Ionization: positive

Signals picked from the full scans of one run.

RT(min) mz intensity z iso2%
6.39 284.330 7.4e3 - -
6.39 204.888 2.1e3 - -
6.40 299.167 3.3e3 - -
6.40 261.127 3.3e3 - -
6.41 217.107 4.9e3 - -
6.41 145.953 2.0e3 - -
6.42 125.081 7.4e3 - -
6.42 372.346 5.3e3 1 -
6.43 177.951 3.2e3 - -
6.43 255.945 8.2e3 - -
6.43 435.283 3.6e3 - -
6.43 343.786 2.0e3 - -
6.44 215.093 5.7e3 - -
6.44 147.038 4.9e3 - -
6.44 357.138 2.3e3 - -
6.44 266.932 2.2e3 - -
6.44 787.605 3.8e3 - -
6.44 218.977 2.2e3 - -
6.44 344.878 2.1e3 - -
6.44 714.442 2.0e3 - -
6.44 215.927 2.0e3 - -
6.45 215.924 2.7e3 - -
6.45 413.787 2.2e3 - -
6.45 280.098 2.1e3 - -
6.46 176.552 2.8e3 - -
6.46 343.793 2.2e3 - -
6.47 282.907 3.4e3 - -
6.47 439.307 2.2e3 - -
6.47 438.298 6.4e3 - -
6.47 218.148 3.6e3 - -
6.47 460.269 2.4e3 - -
6.47 233.077 2.0e3 - -
6.48 371.767 4.4e3 - -
6.48 124.960 3.8e3 - -
6.48 266.935 2.3e3 - -
6.48 217.104 5.3e3 - -
6.48 237.002 5.1e3 - -
6.48 788.613 3.9e3 - -
6.48 166.103 2.7e3 - -
6.48 413.784 2.2e3 - -
6.48 145.952 2.0e3 - -
6.49 255.013 2.6e3 - -
6.49 413.777 2.2e3 - -
6.49 810.589 2.1e3 - -
6.49 216.953 2.0e3 - -
6.50 465.253 2.1e3 - -
6.50 137.987 2.1e3 - -
6.50 413.268 4.4e3 - -
6.50 278.027 2.6e3 - -
6.50 808.581 2.1e3 - -
6.51 338.339 8.6e3 - -
6.51 151.035 8.4e3 - -
6.51 77.037 5.2e3 - -
6.51 212.072 3.3e3 - -
6.51 216.947 2.7e3 - -
6.51 230.886 2.1e3 - -
6.52 125.083 7.2e3 - -
6.52 139.017 3.3e3 - -
6.52 282.903 3.3e3 - -
6.52 273.917 2.8e3 - -
6.52 354.285 3.2e3 - -
6.53 412.775 3.6e3 - -
6.53 372.273 3.4e3 - -
6.53 810.598 2.7e3 1 -
6.53 789.617 2.3e3 - -
6.53 756.553 2.0e3 - -
6.54 383.406 4.9e3 - -
6.54 259.153 3.7e3 1 -
6.54 725.552 2.5e3 - -
6.54 508.301 2.3e3 - -
6.54 138.104 2.1e3 - -
6.55 301.140 7.8e3 1 -
6.55 411.095 5.7e3 - -
6.55 445.172 3.0e3 - -
6.55 216.083 2.6e3 - -
6.55 577.517 2.6e3 - -
6.55 357.141 2.2e3 - -
6.55 168.566 2.1e3 - -
6.55 188.916 2.0e3 - -
6.55 478.330 5.3e3 - -
6.55 752.515 3.6e3 - -
6.55 780.548 2.3e3 - -
6.55 236.070 2.2e3 - -
6.56 788.605 4.7e3 - -
6.56 326.376 3.9e3 - -
6.56 746.601 2.2e3 1 -
6.56 412.089 2.1e3 - -
6.56 255.010 2.6e3 - -
6.57 278.024 2.8e3 - -
6.57 413.780 2.5e3 - -
6.58 261.130 3.7e3 - -
6.58 91.008 2.7e3 - -
6.58 266.935 2.6e3 - -
6.58 230.141 2.1e3 - -
6.58 369.352 4.9e3 1 -
6.58 147.034 4.4e3 - -
6.59 435.285 3.3e3 - -
6.59 189.112 2.2e3 - -
6.59 406.264 7.6e3 - -
6.59 255.942 6.6e3 - -
6.59 358.364 5.5e3 1 -
6.59 215.927 2.3e3 - -
6.59 391.779 2.0e3 - -
6.60 494.313 6.3e3 - -
6.60 669.416 5.4e3 - -
6.60 369.348 4.9e3 - -
6.60 824.532 3.5e3 1 -
6.60 464.309 2.1e3 - -
6.61 783.561 3.0e3 - -
6.61 603.406 2.1e3 - -
6.62 605.547 6.2e3 - -
6.62 223.990 2.0e3 - -
6.62 239.966 6.4e3 - -
6.62 217.104 6.0e3 - -
6.62 504.340 2.8e3 - -
6.62 534.389 2.2e3 - -
6.63 256.954 3.2e3 - -
6.63 413.783 2.2e3 - -
6.63 278.027 2.7e3 - -
6.63 781.508 2.5e3 - -
6.63 628.533 2.3e3 - -
6.64 784.573 4.6e3 - -
6.64 789.623 2.2e3 - -
6.65 232.927 4.0e3 - -
6.65 463.260 3.4e3 - -
6.65 163.098 2.9e3 - -
6.65 522.377 2.9e3 1 -
6.65 236.999 4.9e3 - -
6.65 255.013 2.7e3 - -
6.66 736.482 7.7e3 1 -
6.66 400.269 4.3e3 - -
6.66 628.540 2.3e3 - -
6.66 297.238 2.3e3 - -
6.66 343.787 2.9e3 - -
6.66 808.582 2.7e3 - -
6.66 414.759 2.0e3 - -
6.67 372.273 3.4e3 - -
6.67 282.903 3.4e3 - -
6.68 243.922 2.3e3 - -
6.68 233.080 2.1e3 - -
6.68 411.773 2.0e3 - -
6.68 516.391 4.8e3 - -
6.69 215.927 2.3e3 - -
6.69 692.458 7.6e3 1 -
6.69 218.151 3.7e3 - -
6.69 705.583 3.2e3 1 -
6.69 238.940 2.8e3 - -
6.69 626.387 2.6e3 - -
6.69 283.223 2.4e3 - -
6.69 241.976 2.2e3 - -
6.70 669.420 5.2e3 - -
6.70 165.047 4.7e3 - -
6.70 256.958 2.6e3 - -
6.70 236.073 2.2e3 - -
6.71 413.272 4.7e3 - -
6.71 261.130 4.3e3 - -
6.71 399.264 2.8e3 - -
6.71 186.984 2.6e3 - -
6.72 343.286 6.6e3 - -
6.72 272.936 4.9e3 - -
6.72 273.921 2.4e3 - -
6.72 255.013 2.4e3 - -
6.72 261.127 4.2e3 - -
6.72 147.039 3.8e3 - -
6.72 413.783 2.8e3 - -
6.73 648.435 6.1e3 1 -
6.73 678.478 3.5e3 1 -
6.74 166.103 3.0e3 - -
6.74 789.621 2.5e3 - -
6.74 634.451 5.1e3 - -
6.74 218.151 3.9e3 - -
6.74 435.292 2.5e3 1 -
6.74 601.516 2.0e3 - -
6.75 784.574 5.2e3 1 -
6.75 236.999 4.5e3 - -
6.75 126.990 3.9e3 - -
6.75 669.412 5.0e3 - -
6.75 272.933 4.9e3 - -
6.75 255.010 2.3e3 - -
6.75 216.089 2.2e3 - -
6.76 604.408 6.0e3 1 -
6.76 167.549 3.7e3 - -
6.76 145.957 2.7e3 - -
6.76 380.270 2.0e3 - -
6.76 595.379 2.3e3 1 -
6.76 726.552 2.2e3 - -
6.77 590.422 6.3e3 1 -
6.77 237.002 4.1e3 - -
6.77 215.093 5.9e3 - -
6.77 239.966 5.4e3 - -
6.78 125.085 8.1e3 - -
6.78 546.398 6.0e3 1 -
6.78 398.767 4.6e3 - -
6.78 628.540 2.5e3 - -
6.78 736.494 2.2e3 - -
6.78 604.538 2.1e3 - -
6.78 506.365 2.1e3 - -
6.78 560.396 4.9e3 - -
6.78 166.103 3.1e3 - -
6.78 559.384 2.5e3 - -
6.79 413.269 5.2e3 - -
6.79 507.333 3.8e3 - -
6.79 255.010 2.1e3 - -
6.79 785.590 2.1e3 - -
6.80 430.389 3.8e3 1 -
6.80 173.132 3.1e3 - -
6.80 226.160 2.2e3 - -
6.80 744.578 2.1e3 - -
6.80 255.942 5.5e3 - -
6.80 280.095 2.4e3 - -
6.81 360.362 5.8e3 1 -
6.81 126.991 3.7e3 - -
6.81 458.344 2.9e3 - -
6.81 463.303 4.6e3 1 -
6.82 489.356 5.5e3 1 -
6.82 419.277 4.8e3 1 -
6.83 375.249 5.5e3 - -
6.83 359.244 2.8e3 - -
6.83 460.274 2.3e3 - -
6.83 255.013 2.2e3 - -
6.83 603.407 2.0e3 - -
6.83 582.374 3.4e3 - -
6.83 273.914 2.6e3 - -
6.83 756.541 2.5e3 - -
6.83 223.987 2.2e3 - -
6.83 670.418 2.1e3 - -
6.83 578.421 2.0e3 - -
6.84 746.600 3.0e3 - -
6.84 744.594 2.7e3 - -
6.84 331.220 2.2e3 - -
6.84 271.154 2.0e3 - -
6.84 372.275 4.4e3 - -
6.84 559.381 2.3e3 - -
6.84 414.762 2.0e3 - -
6.85 406.265 5.1e3 - -
6.85 266.935 2.8e3 - -
6.86 399.266 2.7e3 - -
6.86 236.070 2.4e3 - -
6.86 197.916 4.0e3 - -
6.86 369.124 2.9e3 1 -
6.86 578.412 2.2e3 - -
6.87 337.109 4.6e3 - -
6.87 238.943 3.8e3 - -
6.87 746.605 3.1e3 - -
6.87 507.326 2.3e3 - -
6.87 548.403 2.0e3 - -
6.87 124.961 5.0e3 - -
6.87 354.284 3.2e3 - -
6.87 189.115 2.5e3 - -
6.87 400.777 2.2e3 - -
6.88 473.355 2.0e3 - -
6.88 392.780 2.0e3 - -
6.88 810.593 4.2e3 - -
6.89 369.351 5.1e3 - -
6.89 165.045 4.0e3 - -
6.89 166.107 3.7e3 - -
6.89 186.980 3.5e3 - -
6.89 384.305 3.2e3 - -
6.89 391.779 2.6e3 - -
6.89 788.609 7.4e3 - -
6.89 560.405 3.8e3 - -
6.89 312.362 3.4e3 - -
6.89 756.552 3.1e3 - -
6.89 243.919 2.5e3 - -
6.90 789.623 3.2e3 - -
6.90 236.073 2.5e3 - -
6.90 730.532 2.0e3 - -
6.90 450.287 5.1e3 - -
6.90 400.379 3.9e3 - -
6.90 413.784 2.8e3 - -
6.90 163.096 2.5e3 - -
6.90 189.111 2.3e3 - -
6.91 780.546 4.6e3 1 -
6.91 233.077 2.1e3 - -
6.91 807.563 2.0e3 - -
6.91 117.959 5.3e3 - -
6.91 166.101 3.3e3 - -
6.91 273.917 3.0e3 - -
6.91 280.098 2.6e3 - -
6.91 271.158 2.1e3 - -
6.92 216.086 2.7e3 - -
6.92 433.257 2.3e3 - -
6.92 601.513 2.2e3 - -
6.92 176.953 2.0e3 - -
6.93 400.273 5.6e3 - -
6.93 365.140 2.5e3 - -
6.93 284.910 2.3e3 - -
6.93 811.593 2.1e3 - -
6.94 463.259 2.8e3 - -
6.94 399.260 2.7e3 - -
6.94 380.266 2.2e3 2 -
6.94 177.955 2.1e3 - -
6.94 516.386 5.7e3 - -
6.94 209.934 3.0e3 - -
6.94 163.100 2.8e3 - -
6.94 280.095 2.7e3 - -
6.94 273.914 2.5e3 - -
6.94 392.777 2.1e3 - -
6.94 156.989 2.1e3 - -
6.95 201.975 3.6e3 - -
6.95 215.927 2.2e3 - -
6.95 350.262 2.1e3 - -
6.95 412.778 5.6e3 - -
6.95 398.761 5.0e3 - -
6.95 362.244 3.8e3 - -
6.96 234.037 5.0e3 - -
6.96 713.435 3.2e3 - -
6.96 744.590 2.8e3 - -
6.96 256.958 2.3e3 - -
6.96 261.130 5.2e3 - -
6.96 238.943 4.0e3 - -
6.96 309.205 3.7e3 - -
6.96 575.499 2.0e3 - -
6.97 626.394 2.9e3 - -
6.97 357.137 2.9e3 - -
6.97 465.255 2.4e3 - -
6.97 297.238 3.2e3 - -
6.97 601.512 2.3e3 - -
6.97 389.232 2.2e3 - -
6.98 437.192 4.1e3 - -
6.98 384.309 3.0e3 - -
6.98 811.609 2.5e3 - -
6.98 282.903 2.4e3 - -
6.98 391.772 2.1e3 - -
6.98 234.040 5.2e3 - -
6.98 560.411 4.4e3 - -
6.98 752.522 4.3e3 - -
6.98 604.434 3.5e3 - -
6.98 189.115 2.7e3 - -
6.98 479.330 2.1e3 - -
6.99 807.575 2.6e3 - -
6.99 284.910 2.5e3 - -
6.99 232.887 2.5e3 - -
6.99 385.294 2.3e3 - -
6.99 362.238 4.2e3 - -
6.99 138.980 3.7e3 - -
6.99 218.148 3.1e3 - -
7.00 450.289 5.5e3 - -
7.00 425.426 5.4e3 - -
7.00 403.231 3.3e3 1 -
7.00 329.160 3.0e3 - -
7.00 150.102 2.5e3 - -
7.00 448.287 6.7e3 - -
7.00 413.789 2.8e3 - -
7.00 604.540 2.5e3 - -
7.00 502.333 2.4e3 - -
7.01 310.310 7.7e3 - -
7.01 255.941 5.9e3 - -
7.02 756.542 4.1e3 - -
7.02 471.333 3.2e3 - -
7.02 266.935 3.1e3 - -
7.02 505.233 2.6e3 - -
7.02 159.029 2.2e3 - -
7.02 482.323 7.7e3 1 -
7.02 371.767 7.5e3 - -
7.02 341.301 2.3e3 - -
7.02 411.768 2.1e3 - -
7.02 226.911 2.0e3 - -
7.03 575.499 2.3e3 - -
7.03 111.019 2.2e3 - -
7.03 410.763 2.0e3 - -
7.03 622.441 2.0e3 - -
7.04 272.933 3.0e3 - -
7.04 392.783 2.0e3 - -
7.04 648.464 2.7e3 - -
7.04 422.277 2.1e3 - -
7.04 578.409 2.1e3 - -
7.05 238.943 3.3e3 - -
7.05 601.521 2.4e3 - -
7.05 372.273 4.7e3 - -
7.05 577.519 4.2e3 1 -
7.05 505.222 2.3e3 - -
7.05 264.268 2.2e3 - -
7.06 605.548 7.0e3 1 -
7.06 808.574 6.4e3 - -
7.06 559.385 2.5e3 - -
7.06 365.134 2.2e3 - -
7.06 198.939 3.0e3 - -
7.07 832.586 2.8e3 - -
7.07 909.546 2.1e3 - -
7.07 341.308 2.0e3 - -
7.07 354.284 3.4e3 - -
7.07 781.544 2.5e3 - -
7.07 670.418 2.2e3 - -
7.08 101.950 2.2e3 - -
7.08 380.269 2.1e3 - -
7.08 421.269 8.4e3 - -
7.08 506.353 2.9e3 - -
7.08 266.935 2.9e3 - -
7.08 578.420 2.1e3 - -
7.09 560.411 4.7e3 1 -
7.09 383.200 3.3e3 - -
7.09 174.955 2.9e3 - -
7.09 272.933 2.5e3 - -
7.09 502.327 2.2e3 - -
7.09 230.138 2.2e3 - -
7.09 99.968 2.0e3 - -
7.09 166.106 3.8e3 - -
7.09 237.002 2.9e3 - -
7.09 465.245 2.5e3 - -
